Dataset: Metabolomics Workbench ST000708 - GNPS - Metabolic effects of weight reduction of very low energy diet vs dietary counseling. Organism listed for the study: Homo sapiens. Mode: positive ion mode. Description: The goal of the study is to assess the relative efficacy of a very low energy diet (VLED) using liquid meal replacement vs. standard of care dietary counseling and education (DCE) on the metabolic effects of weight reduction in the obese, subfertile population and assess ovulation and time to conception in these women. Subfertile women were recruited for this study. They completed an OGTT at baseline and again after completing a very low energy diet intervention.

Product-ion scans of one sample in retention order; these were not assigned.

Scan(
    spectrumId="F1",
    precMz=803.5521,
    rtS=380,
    x=[803.558, 785.576, 784.600, 744.500, 716.571, 667.291, 664.253, 663.443, 662.458, 662.432, 620.517, 601.517, 528.336, 504.346, 503.329, 502.332, 502.308, 502.258, 478.332, 478.320, 413.268, 184.074],
    RelativeIntensity=[1000, 10, 18, 10, 26, 9, 24, 20, 11, 36, 15, 28, 9, 101, 10, 72, 12, 18, 15, 10, 13, 33]
)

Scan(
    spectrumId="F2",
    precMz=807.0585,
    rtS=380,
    x=[807.068, 804.990, 804.041, 786.619, 785.610, 784.588, 783.594, 748.529, 748.497, 747.565, 747.490, 624.501, 623.497, 602.523, 601.527, 601.495, 504.334, 184.075, 146.982, 86.101],
    RelativeIntensity=[230, 34, 45, 34, 33, 162, 33, 60, 637, 54, 1000, 757, 885, 236, 163, 64, 36, 360, 131, 46]
)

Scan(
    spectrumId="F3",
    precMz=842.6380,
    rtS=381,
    x=[842.629, 784.583, 184.073],
    RelativeIntensity=[411, 1000, 123]
)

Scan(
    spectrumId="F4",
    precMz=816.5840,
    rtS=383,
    x=[816.584, 808.587, 758.572, 757.505, 717.519, 716.515, 688.445, 675.539, 675.514, 631.556, 576.513, 528.347, 527.358, 526.324, 184.073],
    RelativeIntensity=[1000, 9, 103, 5, 25, 6, 7, 34, 7, 9, 12, 9, 11, 9, 149]
)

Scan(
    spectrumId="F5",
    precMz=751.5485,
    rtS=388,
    x=[749.177, 636.534, 610.525, 609.528, 579.535, 391.275, 361.266, 184.072],
    RelativeIntensity=[25, 21, 573, 71, 1000, 21, 28, 143]
)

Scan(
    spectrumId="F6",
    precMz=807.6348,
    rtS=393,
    x=[807.626, 782.566, 748.491, 747.486, 666.558, 624.503, 623.498, 185.075, 184.072],
    RelativeIntensity=[1000, 32, 150, 13, 9, 107, 16, 17, 334]
)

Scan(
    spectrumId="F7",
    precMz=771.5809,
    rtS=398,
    x=[761.584, 760.582, 723.490, 599.497, 504.341, 186.076, 185.076, 184.073, 125.001],
    RelativeIntensity=[115, 894, 98, 87, 36, 27, 147, 1000, 26]
)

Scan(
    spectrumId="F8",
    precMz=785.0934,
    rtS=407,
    x=[785.086, 766.636, 761.572, 186.081, 185.076, 184.073, 125.002],
    RelativeIntensity=[63, 34, 30, 28, 137, 1000, 21]
)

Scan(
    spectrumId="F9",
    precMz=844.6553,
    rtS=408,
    x=[786.600, 184.073],
    RelativeIntensity=[1000, 112]
)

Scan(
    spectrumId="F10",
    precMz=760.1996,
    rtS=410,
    x=[760.200, 758.181, 503.118, 447.103, 445.120, 429.088, 371.100, 355.068, 341.015, 297.077, 281.049, 266.997, 223.064, 207.030, 184.073],
    RelativeIntensity=[1000, 17, 16, 27, 75, 146, 613, 639, 78, 37, 138, 115, 73, 33, 559]
)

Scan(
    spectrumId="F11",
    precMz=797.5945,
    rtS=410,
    x=[795.089, 787.607, 786.600, 749.507, 625.511, 502.327, 185.075, 184.073],
    RelativeIntensity=[27, 144, 1000, 160, 96, 43, 115, 974]
)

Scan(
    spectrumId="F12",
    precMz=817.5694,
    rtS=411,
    x=[817.576, 814.983, 811.599, 811.562, 789.451, 758.531, 758.503, 718.547, 675.456, 675.429, 627.538, 577.522, 526.352, 526.331, 526.299, 507.374, 506.375, 506.356, 506.327, 502.319, 341.309, 184.070],
    RelativeIntensity=[1000, 18, 101, 18, 35, 20, 11, 49, 16, 32, 10, 15, 33, 92, 9, 9, 41, 45, 14, 32, 15, 58]
)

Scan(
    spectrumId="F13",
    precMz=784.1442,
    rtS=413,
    x=[780.590, 759.616, 186.083, 185.076, 184.074],
    RelativeIntensity=[33, 55, 28, 106, 1000]
)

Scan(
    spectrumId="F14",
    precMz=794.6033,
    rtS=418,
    x=[794.595, 653.550, 184.073],
    RelativeIntensity=[1000, 604, 129]
)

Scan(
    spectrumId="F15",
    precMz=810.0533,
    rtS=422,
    x=[808.039, 785.635, 785.597, 785.558, 784.645, 784.597, 783.630, 782.615, 781.618, 775.542, 762.607, 761.639, 726.530, 725.523, 651.540, 626.494, 601.502, 526.336, 184.074, 146.981, 125.001, 86.100],
    RelativeIntensity=[37, 65, 292, 139, 46, 455, 28, 71, 65, 64, 27, 64, 36, 107, 151, 38, 40, 30, 1000, 41, 47, 33]
)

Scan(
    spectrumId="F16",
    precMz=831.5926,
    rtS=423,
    x=[831.601, 828.933, 812.635, 773.628, 773.578, 772.616, 772.592, 772.552, 744.576, 744.555, 689.438, 648.570, 629.568, 603.586, 603.551, 528.343, 528.278, 506.376, 375.196, 185.076, 184.075, 86.094],
    RelativeIntensity=[1000, 15, 19, 298, 21, 57, 31, 118, 15, 65, 27, 35, 17, 17, 29, 68, 16, 15, 20, 20, 107, 14]
)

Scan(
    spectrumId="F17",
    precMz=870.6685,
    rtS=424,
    x=[870.662, 812.612, 184.074],
    RelativeIntensity=[371, 1000, 109]
)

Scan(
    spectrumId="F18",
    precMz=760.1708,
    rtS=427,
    x=[742.641, 185.076, 184.073, 124.999],
    RelativeIntensity=[31, 133, 1000, 26]
)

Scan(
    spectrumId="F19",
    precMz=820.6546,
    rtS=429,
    x=[818.010, 762.600, 761.536, 760.526, 637.539, 184.073],
    RelativeIntensity=[44, 1000, 338, 62, 69, 873]
)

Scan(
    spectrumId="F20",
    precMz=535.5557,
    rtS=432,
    x=[517.517, 505.516, 283.284, 282.278, 271.285, 265.272, 264.268, 253.271, 252.268],
    RelativeIntensity=[221, 60, 130, 127, 22, 1000, 926, 86, 91]
)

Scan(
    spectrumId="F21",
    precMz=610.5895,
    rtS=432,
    x=[610.583, 593.518, 593.483, 575.492, 573.473, 339.285, 338.268, 313.265, 312.256, 311.251, 264.270, 59.070, 59.064],
    RelativeIntensity=[557, 122, 47, 1000, 61, 35, 70, 45, 44, 185, 62, 24, 68]
)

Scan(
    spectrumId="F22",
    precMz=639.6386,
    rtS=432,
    x=[639.630, 622.406, 552.521, 264.268, 88.113],
    RelativeIntensity=[1000, 188, 304, 70, 775]
)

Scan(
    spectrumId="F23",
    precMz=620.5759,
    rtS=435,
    x=[620.582, 603.497, 603.422, 603.403, 603.392, 602.581, 585.492, 525.213, 435.371, 421.360, 339.291, 299.267, 299.257, 239.149, 155.087, 133.089, 89.059],
    RelativeIntensity=[1000, 42, 33, 28, 24, 42, 41, 24, 9, 18, 12, 7, 26, 276, 11, 19, 18]
)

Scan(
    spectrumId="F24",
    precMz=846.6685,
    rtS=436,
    x=[788.615, 184.074],
    RelativeIntensity=[1000, 208]
)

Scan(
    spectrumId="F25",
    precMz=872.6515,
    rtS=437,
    x=[872.657, 814.635, 785.655, 184.074],
    RelativeIntensity=[711, 1000, 78, 140]
)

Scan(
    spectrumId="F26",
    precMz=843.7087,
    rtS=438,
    x=[843.699, 833.659, 785.714, 785.644, 784.552, 784.515, 783.642, 783.596, 783.470, 783.164, 774.585, 767.651, 681.616, 664.616, 663.604, 660.532, 650.582, 184.074],
    RelativeIntensity=[299, 73, 34, 1000, 65, 23, 70, 34, 45, 28, 42, 22, 24, 68, 47, 21, 46, 278]
)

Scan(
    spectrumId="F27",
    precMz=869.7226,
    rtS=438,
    x=[869.714, 811.663, 184.074],
    RelativeIntensity=[145, 1000, 133]
)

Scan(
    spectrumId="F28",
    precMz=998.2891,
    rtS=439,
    x=[998.287, 963.251, 947.223, 725.165, 519.137, 503.106, 445.119, 429.087, 415.032, 371.101, 355.069, 341.017, 297.082, 281.050, 266.997, 223.064, 221.084, 207.030],
    RelativeIntensity=[1000, 122, 7, 7, 26, 67, 126, 142, 8, 177, 185, 62, 11, 56, 23, 11, 10, 8]
)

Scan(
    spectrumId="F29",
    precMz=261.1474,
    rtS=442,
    x=[261.149, 201.051, 177.074, 160.036, 159.036, 141.038, 141.009, 140.999, 140.012, 140.000, 100.038, 99.993, 99.980, 98.976, 83.014],
    RelativeIntensity=[80, 175, 99, 250, 183, 88, 88, 88, 88, 117, 49, 99, 74, 1000, 23]
)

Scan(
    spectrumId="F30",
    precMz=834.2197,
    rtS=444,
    x=[834.217, 821.660, 775.577, 651.587, 650.588, 519.138, 447.091, 445.119, 429.087, 371.101, 355.070, 341.016, 299.055, 297.083, 281.051, 266.999, 223.062, 207.033, 184.073, 147.065],
    RelativeIntensity=[1000, 8, 22, 17, 8, 10, 21, 208, 183, 364, 348, 115, 8, 28, 82, 49, 40, 15, 24, 8]
)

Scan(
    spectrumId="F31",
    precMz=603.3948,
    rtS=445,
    x=[568.573, 369.345, 279.110, 88.112],
    RelativeIntensity=[193, 467, 406, 1000]
)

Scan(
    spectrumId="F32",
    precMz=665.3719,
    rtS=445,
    x=[665.373, 623.323, 605.315, 567.263, 549.257, 511.207, 503.299, 493.187, 485.275, 455.132, 361.100, 315.138, 305.031, 297.123, 279.113, 271.208, 259.072, 241.065, 215.143, 215.082, 177.093, 159.079],
    RelativeIntensity=[731, 1000, 315, 954, 66, 230, 34, 58, 49, 32, 150, 44, 61, 46, 53, 82, 49, 35, 178, 32, 62, 85]
)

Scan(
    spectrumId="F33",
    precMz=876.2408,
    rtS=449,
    x=[876.249, 873.880, 847.650, 846.604, 846.131, 846.093, 845.633, 821.651, 816.522, 794.604, 789.612, 788.612, 763.578, 185.079, 184.074, 59.063],
    RelativeIntensity=[1000, 23, 14, 14, 67, 25, 28, 44, 365, 84, 22, 19, 19, 58, 234, 63]
)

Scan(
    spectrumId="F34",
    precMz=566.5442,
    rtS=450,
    x=[566.552, 548.542, 530.526, 518.532, 282.281, 264.270, 254.251, 252.268, 236.238, 224.239],
    RelativeIntensity=[185, 1000, 102, 22, 31, 285, 47, 23, 310, 28]
)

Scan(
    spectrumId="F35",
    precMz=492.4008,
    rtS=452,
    x=[492.400, 475.329, 475.293, 419.231, 391.286, 363.172, 307.112, 307.099, 307.091, 251.047, 149.023, 102.128, 100.115],
    RelativeIntensity=[551, 83, 446, 492, 56, 320, 40, 50, 33, 75, 46, 1000, 93]
)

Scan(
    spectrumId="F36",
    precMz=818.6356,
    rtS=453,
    x=[818.642, 814.678, 813.681, 800.679, 800.658, 799.686, 799.659, 789.637, 789.107, 778.551, 777.576, 760.623, 760.595, 760.569, 759.553, 759.513, 758.518, 656.614, 638.603, 616.608, 616.586, 184.073],
    RelativeIntensity=[1000, 11, 9, 22, 13, 9, 22, 15, 11, 11, 9, 9, 33, 44, 15, 28, 11, 166, 108, 17, 12, 55]
)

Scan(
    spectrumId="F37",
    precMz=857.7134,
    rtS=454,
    x=[857.710, 835.658, 799.667, 184.073],
    RelativeIntensity=[289, 22, 1000, 184]
)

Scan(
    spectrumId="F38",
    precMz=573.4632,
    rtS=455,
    x=[573.463, 538.487, 356.275, 314.277, 313.274, 300.260, 299.267, 299.252, 59.071, 59.062],
    RelativeIntensity=[957, 1000, 22, 279, 244, 314, 150, 272, 45, 139]
)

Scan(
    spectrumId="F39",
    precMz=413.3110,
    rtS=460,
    x=[413.311, 404.303, 301.145, 264.270, 189.013, 184.071, 164.165, 162.945, 118.920, 93.071, 79.055],
    RelativeIntensity=[1000, 365, 245, 199, 23, 23, 32, 228, 14, 33, 23]
)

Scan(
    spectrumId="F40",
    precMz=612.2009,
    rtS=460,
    x=[577.508, 576.511, 417.037, 402.985, 400.985, 357.066, 356.069, 355.071, 339.287, 338.270, 328.959, 314.279, 313.277, 283.048, 281.053, 268.997, 267.999, 266.997, 223.082, 222.082, 221.083, 147.064],
    RelativeIntensity=[777, 177, 71, 106, 51, 1000, 266, 432, 37, 48, 48, 68, 37, 97, 104, 124, 69, 126, 79, 56, 133, 54]
)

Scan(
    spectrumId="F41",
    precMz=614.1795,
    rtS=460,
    x=[614.183, 581.123, 579.523, 578.528, 415.030, 404.985, 359.073, 358.068, 357.100, 357.068, 356.070, 355.073, 284.048, 283.043, 282.056, 281.053, 270.002, 268.996, 225.104, 223.085, 221.084, 73.049],
    RelativeIntensity=[1000, 12, 77, 27, 20, 35, 149, 127, 19, 228, 50, 33, 13, 44, 25, 25, 24, 74, 15, 63, 19, 11]
)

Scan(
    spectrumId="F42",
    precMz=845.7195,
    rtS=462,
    x=[845.720, 828.698, 787.667, 666.629, 184.073],
    RelativeIntensity=[308, 37, 1000, 23, 233]
)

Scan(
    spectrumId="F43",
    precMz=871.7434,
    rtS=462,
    x=[871.732, 813.687, 813.627, 812.578, 812.545, 811.658, 752.596, 184.072],
    RelativeIntensity=[159, 1000, 29, 49, 20, 142, 24, 153]
)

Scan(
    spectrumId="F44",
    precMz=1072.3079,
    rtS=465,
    x=[1072.306, 1068.898, 1037.271, 1021.240, 815.210, 577.132, 519.137, 503.105, 445.121, 429.091, 415.032, 371.100, 355.069, 341.017, 297.084, 295.103, 281.052, 266.998, 223.063, 221.084, 207.031],
    RelativeIntensity=[1000, 7, 120, 9, 7, 16, 21, 50, 97, 100, 7, 143, 149, 46, 8, 5, 41, 15, 7, 9, 6]
)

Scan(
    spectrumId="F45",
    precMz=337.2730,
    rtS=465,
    x=[337.278, 279.113, 254.163, 236.137, 236.114, 201.043, 163.171, 147.116, 133.100, 121.109, 119.087, 97.104, 95.086, 69.069],
    RelativeIntensity=[1000, 14, 137, 40, 53, 37, 22, 21, 40, 9, 9, 34, 74, 7]
)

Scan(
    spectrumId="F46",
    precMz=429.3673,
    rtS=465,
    x=[411.356, 401.346, 383.325, 219.169, 215.147, 205.133, 205.123, 191.108, 187.125, 179.107, 177.089, 176.102, 175.114, 165.090, 163.110, 151.080, 149.092, 137.093, 71.083],
    RelativeIntensity=[172, 318, 41, 94, 186, 30, 61, 29, 87, 57, 169, 84, 112, 1000, 446, 26, 102, 149, 107]
)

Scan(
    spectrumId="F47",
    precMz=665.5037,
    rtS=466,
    x=[665.513, 647.641, 647.614, 630.530, 629.592, 628.631, 609.415, 553.355, 553.322, 497.270, 301.153, 163.110],
    RelativeIntensity=[1000, 14, 27, 40, 27, 40, 79, 50, 50, 24, 46, 34]
)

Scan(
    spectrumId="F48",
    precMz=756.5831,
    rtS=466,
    x=[756.592, 738.608, 738.568, 641.497, 615.563, 460.279, 420.324, 418.295, 393.344, 392.296, 392.284, 367.315, 365.308, 364.272, 340.359, 339.317, 339.287, 337.276, 322.353, 306.275, 184.075, 135.118],
    RelativeIntensity=[1000, 16, 11, 9, 146, 23, 151, 10, 26, 23, 8, 13, 44, 19, 8, 9, 46, 304, 8, 10, 17, 9]
)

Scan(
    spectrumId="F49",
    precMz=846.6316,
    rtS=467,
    x=[846.637, 836.662, 788.656, 788.593, 787.640, 787.563, 786.534, 759.555, 684.689, 684.644, 666.627, 663.584, 663.542, 648.627, 184.087, 184.070, 146.978],
    RelativeIntensity=[1000, 19, 110, 13, 19, 110, 80, 25, 18, 35, 12, 23, 17, 23, 15, 28, 8]
)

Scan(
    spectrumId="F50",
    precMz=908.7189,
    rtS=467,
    x=[908.726, 850.674, 850.610, 837.694, 355.068, 184.071],
    RelativeIntensity=[257, 1000, 32, 28, 53, 113]
)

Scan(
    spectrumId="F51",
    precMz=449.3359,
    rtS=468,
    x=[449.339, 419.822, 419.332, 279.289, 84.088, 59.063],
    RelativeIntensity=[968, 143, 107, 29, 32, 1000]
)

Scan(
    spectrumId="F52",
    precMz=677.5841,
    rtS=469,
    x=[660.506, 600.518, 579.537, 379.277, 369.352, 151.165, 59.065],
    RelativeIntensity=[186, 443, 609, 141, 278, 133, 1000]
)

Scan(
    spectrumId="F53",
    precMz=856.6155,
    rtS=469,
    x=[856.618, 839.584, 836.682, 836.650, 835.658, 813.688, 798.648, 796.594, 796.551, 791.527, 777.579, 773.519, 761.495, 757.586, 715.641, 715.603, 652.600, 472.352, 472.330, 385.271, 184.075],
    RelativeIntensity=[1000, 43, 43, 43, 43, 128, 63, 84, 126, 42, 42, 156, 103, 82, 20, 140, 133, 239, 24, 418, 305]
)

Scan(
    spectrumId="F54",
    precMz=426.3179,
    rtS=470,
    x=[426.321, 417.314, 411.317, 409.290, 262.263, 262.252, 222.021, 184.076, 162.961, 162.946, 136.932, 118.916, 102.130, 101.065, 86.103, 86.096],
    RelativeIntensity=[1000, 330, 13, 69, 20, 142, 60, 8, 28, 194, 22, 27, 19, 19, 12, 12]
)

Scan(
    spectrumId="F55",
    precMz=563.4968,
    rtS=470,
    x=[563.574, 563.505, 563.475, 563.399, 563.293],
    RelativeIntensity=[42, 1000, 171, 183, 42]
)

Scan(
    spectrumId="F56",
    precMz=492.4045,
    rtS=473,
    x=[492.399, 475.298, 419.235, 419.220, 391.283, 363.173, 307.112, 251.045, 149.024, 102.128, 101.119, 100.114],
    RelativeIntensity=[590, 470, 212, 38, 105, 300, 170, 109, 35, 1000, 30, 44]
)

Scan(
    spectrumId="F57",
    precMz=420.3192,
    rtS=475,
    x=[420.319, 411.315, 403.366, 392.318, 325.066, 325.043, 313.014, 301.203, 297.002, 264.268, 250.250, 226.994, 222.012, 184.080, 162.946, 150.028, 149.030, 118.917, 86.103],
    RelativeIntensity=[1000, 255, 57, 90, 25, 76, 25, 8, 24, 94, 33, 7, 14, 6, 158, 29, 75, 15, 17]
)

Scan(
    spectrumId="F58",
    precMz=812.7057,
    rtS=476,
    x=[802.695, 802.660, 801.686, 794.677, 783.662, 765.602, 764.637, 764.593, 650.638, 640.597, 632.625, 631.617, 630.642, 630.619, 616.627, 614.617, 613.608, 600.600, 266.276, 265.270, 264.270, 184.073],
    RelativeIntensity=[74, 29, 830, 1000, 30, 34, 28, 192, 49, 108, 366, 115, 26, 39, 30, 108, 33, 24, 43, 95, 109, 329]
)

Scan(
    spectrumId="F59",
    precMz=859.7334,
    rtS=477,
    x=[859.722, 841.734, 801.686, 799.599, 184.072],
    RelativeIntensity=[755, 21, 1000, 24, 240]
)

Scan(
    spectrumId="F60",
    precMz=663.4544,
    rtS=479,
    x=[663.452, 646.547, 628.537, 627.538, 607.394, 577.529, 551.330, 495.262, 439.201, 390.315, 389.309, 383.144, 364.303, 363.292, 340.293, 339.291, 314.276, 313.270, 297.261, 290.250, 289.259, 271.245],
    RelativeIntensity=[1000, 343, 607, 31, 287, 31, 273, 176, 70, 29, 33, 31, 27, 56, 210, 212, 47, 47, 20, 22, 29, 17]
)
